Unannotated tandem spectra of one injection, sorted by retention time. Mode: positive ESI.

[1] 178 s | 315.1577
major (>20%): 315.157
minor (<20%): 89.063	133.085	133.104	144.078	181.047	188.108	189.045	196.086	205.089	210.117	215.057	219.081	227.101	229.005	233.069	237.030	240.111	249.115	251.082	258.903	262.130	271.125	276.908	277.096	277.126	293.140	294.152	294.923	295.136	296.916	312.921

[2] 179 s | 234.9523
major (>20%): 198.929	234.951
minor (<20%): 147.892	156.025	180.926	192.944	200.994	202.133	206.946	213.939	216.942	218.123	225.060

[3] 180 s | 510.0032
major (>20%): 507.490	507.996
minor (<20%): 95.010	181.048	235.165	236.969	241.081	246.949	295.093	295.124	296.844	328.097	334.986	344.099	359.876	388.290	413.948	451.488	460.796	464.132	475.792	476.498	479.151	480.483	481.323	488.777	489.200	490.812	491.318	491.906	498.491	506.827	508.301

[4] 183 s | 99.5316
major (>20%): 79.017	82.022	88.024	97.029
minor (<20%): 80.995	87.005	89.022	97.995

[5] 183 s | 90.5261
major (>20%): 79.017	88.023

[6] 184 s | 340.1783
major (>20%): 126.093	157.085	175.062	181.057	206.104	227.034	235.081	241.938	245.884	253.868	257.063	262.915	271.834	271.940	274.830	275.079	275.893	281.246	291.919	295.204	302.874	305.984	306.898	309.903	310.090	310.914	311.129	311.908	312.912	315.111	316.896	319.094	321.149	333.014	338.164	340.179

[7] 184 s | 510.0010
major (>20%): 498.494	507.499	507.994
minor (<20%): 167.035	190.953	227.172	241.903	268.924	283.037	312.969	319.093	331.845	342.914	370.165	371.144	381.875	382.924	392.025	396.986	397.153	404.486	433.934	438.310	438.819	442.485	447.121	448.858	451.492	471.878	480.472	487.230	496.528	498.707	498.998	507.651	510.000

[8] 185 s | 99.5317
major (>20%): 79.016	88.024	91.022	97.030
minor (<20%): 87.003

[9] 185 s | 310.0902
major (>20%): 167.069	310.089
minor (<20%): 97.027	97.094	110.981	143.004	145.047	179.030	182.057	184.037	193.048	202.051	205.088	209.012	215.884	218.957	219.016	222.064	223.018	237.025	238.078	241.885	242.064	246.075	262.913	263.117	265.113	278.917	286.075	289.095	290.100	293.079	293.209	298.914	300.104	304.087

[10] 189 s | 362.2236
major (>20%): 89.060	133.086	177.112
minor (<20%): 80.052	90.062	91.079	107.070	111.068	117.095	124.080	131.071	134.092	146.097	155.099	161.119	164.106	168.109	175.096	178.115	199.126	221.138	239.149	243.156	265.178	268.096	269.194	283.173	292.923	309.193	321.139	327.205	328.201	329.871	340.706	351.879	362.221

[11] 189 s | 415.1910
major (>20%): 392.188	392.689
minor (<20%): 189.045	207.054	225.061	233.069	251.080	259.087	277.098	303.113	314.852	321.127	348.159	348.662	365.146	370.170	381.196	381.698	393.190	394.185

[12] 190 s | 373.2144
major (>20%): 89.060	133.084	134.090	144.077	177.116	221.139
minor (<20%): 132.927	166.084	175.055	176.100	188.103	195.119	196.122	197.129	199.076	210.110	217.104	239.150	243.134	261.128	267.170	283.169	287.143	290.849	307.186	320.868	331.171	333.877	338.882	343.038	353.216	354.880	355.885	357.875	361.113	364.886

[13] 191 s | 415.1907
major (>20%): 368.873	392.190	392.690
minor (<20%): 99.042	123.115	133.085	207.053	214.108	243.101	251.078	258.787	261.182	277.108	282.852	290.893	304.851	308.916	313.056	314.887	332.875	337.181	346.231	348.162	348.702	359.687	364.191	378.873	381.194	382.206	384.205	384.367	386.890	387.880	396.878	413.269	415.191

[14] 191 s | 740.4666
major (>20%): 89.063	148.061	177.112	251.120	321.154	388.890	447.128	491.844	569.729	577.784	590.744	590.931	601.479	610.388	616.391	676.777	709.033	723.445	724.442	740.475
minor (<20%): 133.084	170.118	175.093	328.211	331.106	445.003	448.964	455.212	490.775	522.778	573.232	604.223	640.887	644.750	737.259	737.369

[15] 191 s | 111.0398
major (>20%): 79.015	81.517	87.507	90.525	98.514	99.529	100.038
minor (<20%): 98.719	100.279

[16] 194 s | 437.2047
major (>20%): 414.201	414.703
minor (<20%): 145.020	163.031	181.039	189.042	207.053	233.072	251.081	252.079	277.095	278.102	284.137	302.370	303.112	321.128	326.156	347.144	348.159	370.173	370.660	379.871	392.186	392.692	403.208	406.219	409.180	415.206	415.702	435.190

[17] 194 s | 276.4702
major (>20%): 109.099	162.136	181.053	182.084	189.052	191.071	194.907	207.053	207.878	212.917	212.949	214.049	215.024	218.094	220.861	222.866	229.085	231.931	234.953	237.072	240.110	243.048	244.156	248.879	248.936	249.902	250.935	252.077	257.002	257.830	257.960	258.944	259.081	261.068	263.079	266.949

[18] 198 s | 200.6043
major (>20%): 113.966	155.920	159.970	168.018	171.105	173.937	176.981
minor (<20%): 183.847

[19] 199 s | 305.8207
major (>20%): 305.821
minor (<20%): 89.060	174.077	175.075	175.091	177.112	184.086	189.044	196.085	205.037	207.056	218.101	227.110	229.104	233.070	234.073	240.113	247.788	251.081	259.091	262.127	263.139	267.910	277.094	278.100	284.138	288.926	295.106	303.114	304.229

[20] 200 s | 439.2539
major (>20%): 89.084	133.120	166.133	177.158	210.175
minor (<20%): 90.089	107.100	131.105	134.126	175.141	199.164	199.182	221.196	232.193	239.213	244.970	254.210	265.234	267.913	283.249	284.253	295.101	327.281	340.806	349.278	375.457	382.900	402.952	405.278	419.029	435.342

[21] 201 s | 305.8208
major (>20%): 131.097	147.063	161.136	189.089	194.101	207.111	209.128	220.230	227.940	230.992	232.947	233.135	235.149	240.182	241.135	251.166	252.981	253.202	256.969	260.922	264.952	265.143	271.969	276.985	286.986	287.210	289.361	304.213	304.275
minor (<20%): 258.965

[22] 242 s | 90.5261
major (>20%): 79.017	88.023

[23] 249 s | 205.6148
major (>20%): 185.101	194.106	203.112
minor (<20%): 83.084	99.080	125.043	145.070	145.096	148.052	150.065	158.085	163.085	167.088	172.967	173.112	176.095	176.210	177.099	181.112	185.198	186.060	186.101	186.117	188.978	193.046	195.064	196.107

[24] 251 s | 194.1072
major (>20%): 89.066	140.959	141.054	159.115	166.953	174.969	176.981	185.097	188.973
minor (<20%): 121.101	123.115	127.132	134.940	136.966	137.094	158.972	166.978	167.000	172.978	175.968	176.007	177.130

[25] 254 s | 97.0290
major (>20%): 87.008

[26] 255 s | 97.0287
major (>20%): 79.001

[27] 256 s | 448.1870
major (>20%): 103.076	189.047	189.087	232.947	232.994	235.175	235.906	240.113	251.076	262.124	271.926	283.181	285.358	290.897	301.156	302.867	308.907	311.035	337.818	352.805	360.837	367.989	374.804	374.938	375.885	392.819	403.939	408.707	411.324	427.230	428.846	429.841	436.727	438.331	446.324	448.191

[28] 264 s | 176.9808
major (>20%): 174.987	176.980
minor (<20%): 140.959	142.983	157.971	158.957	159.066	174.016	174.810

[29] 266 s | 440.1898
major (>20%): 232.998	431.183	440.189
minor (<20%): 103.073	126.970	147.102	159.000	175.151	177.161	188.996	189.166	190.167	190.986	204.999	214.989	215.145	225.112	251.008	269.018	275.004	287.006	289.173	293.014	306.994	311.025	314.996	349.012	357.247	367.019	371.841	407.327	409.032	427.033	431.688	432.188	435.328

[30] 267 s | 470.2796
major (>20%): 470.279
minor (<20%): 89.059	101.059	103.076	117.090	131.109	137.131	161.117	177.113	190.087	196.084	202.120	203.910	217.101	231.120	273.019	276.886	334.884	354.178	367.019	378.848	385.667	387.703	392.812	398.850	422.249	440.204	447.260	463.263	464.999	465.273	467.772

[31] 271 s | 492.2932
major (>20%): 178.133	319.927	434.240	492.287
minor (<20%): 85.101	102.068	103.074	117.093	133.085	139.048	147.098	161.117	177.096	178.112	194.031	216.840	233.068	239.150	263.243	293.145	321.120	341.851	350.808	358.994	374.807	410.309	418.843	429.320	434.204	443.161	444.820	451.185	459.138	489.043	489.805	490.293

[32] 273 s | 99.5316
major (>20%): 79.019	88.023	97.028
minor (<20%): 80.993	87.004	97.006

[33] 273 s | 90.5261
major (>20%): 79.017	88.022	88.150
minor (<20%): 88.522

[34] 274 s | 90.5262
major (>20%): 79.018	88.023
minor (<20%): 83.982	89.019

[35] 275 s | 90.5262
major (>20%): 79.019	88.024
minor (<20%): 85.166

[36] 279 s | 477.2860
major (>20%): 477.285
minor (<20%): 87.084	103.076	117.091	147.102	161.118	175.136	187.114	191.124	192.138	199.094	231.145	253.158	279.103	291.078	305.667	349.891	363.201	373.211	375.198	388.813	403.232	414.982	417.252	455.502	474.276	474.780	475.282	475.780

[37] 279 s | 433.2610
major (>20%): 433.258
minor (<20%): 89.059	103.073	103.114	118.098	119.097	129.103	131.107	133.091	134.090	147.104	151.081	158.092	162.124	163.113	191.129	202.123	209.157	221.140	231.143	270.129	291.111	294.981	295.208	320.184	322.169	326.984	328.832	345.055	359.112	359.199	381.857	419.993	430.752	430.976	431.253

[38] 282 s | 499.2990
major (>20%): 499.300
minor (<20%): 85.067	89.061	89.074	103.075	117.094	136.921	151.085	177.112	191.133	195.108	222.079	224.140	247.105	249.171	296.248	336.157	336.886	363.809	375.765	407.265	418.279	447.260	447.852	467.336	488.817	496.283	496.792	496.928	497.161	497.299

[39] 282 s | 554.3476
major (>20%): 103.075	117.091	133.086	177.117	552.297	552.801
minor (<20%): 102.064	104.081	131.105	145.084	147.101	151.090	168.100	169.121	175.140	180.107	191.128	195.114	196.119	209.138	221.145	227.099	239.141	243.149	246.139	251.078	356.805	375.342	407.182	435.262	455.265	491.799	521.301	521.816	531.448	551.829

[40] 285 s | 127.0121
major (>20%): 84.959	89.961	95.022	108.985	110.044	119.034
minor (<20%): 124.978

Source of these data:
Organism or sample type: Homo sapiens
Mass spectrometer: maXis
Study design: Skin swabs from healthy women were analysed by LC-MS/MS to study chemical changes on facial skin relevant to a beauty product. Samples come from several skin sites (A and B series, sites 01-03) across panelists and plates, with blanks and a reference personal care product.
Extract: ethanol-water 1:1
Material: facial skin swab
Method: C18 reverse phase, ESI positive, maXis
Clinical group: healthy
Study: Shiseido skin samples
